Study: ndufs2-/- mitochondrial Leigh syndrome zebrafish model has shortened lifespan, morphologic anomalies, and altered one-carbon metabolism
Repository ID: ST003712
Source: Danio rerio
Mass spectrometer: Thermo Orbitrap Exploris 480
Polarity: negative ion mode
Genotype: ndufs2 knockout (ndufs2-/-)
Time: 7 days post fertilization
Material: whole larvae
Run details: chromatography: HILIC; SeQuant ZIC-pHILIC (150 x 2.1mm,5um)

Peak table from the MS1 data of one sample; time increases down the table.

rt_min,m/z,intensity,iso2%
9.18,357.060,5.9e5,-
9.18,298.070,4.1e5,-
9.18,242.992,3.9e5,-
9.18,476.959,3.6e5,-
9.18,314.020,3.2e5,-
9.18,284.948,3.0e5,-
9.18,482.103,2.3e5,-
9.18,394.956,2.2e5,-
9.18,213.985,1.9e5,-
9.18,470.059,1.5e5,-
9.20,133.014,1.4e6,-
9.20,281.046,4.8e5,-
9.20,207.015,4.7e5,-
9.20,1152.379,1.9e5,-
9.20,498.941,1.7e5,-
9.20,359.050,1.6e5,-
9.20,166.997,1.5e5,-
9.23,261.073,1.2e6,-
9.23,629.136,1.1e6,-
9.23,387.011,1.1e6,-
9.23,135.030,1.0e6,-
9.23,549.064,7.1e5,-
9.23,115.004,3.8e5,-
9.23,199.002,2.5e5,-
9.23,267.019,1.9e5,-
9.23,338.989,1.9e5,-
9.23,222.008,1.7e5,-
9.25,241.012,1.0e6,-
9.25,408.993,5.6e5,-
9.25,130.999,3.6e5,-
9.25,579.074,3.2e5,-
9.25,527.113,2.6e5,-
9.25,491.015,1.4e5,-
9.27,319.044,1.1e6,-
9.27,431.041,2.1e5,-
9.27,350.103,2.0e5,-
9.27,506.970,1.5e5,-
9.30,1047.617,2.9e5,-
9.30,238.978,2.9e5,-
9.30,445.581,2.6e5,-
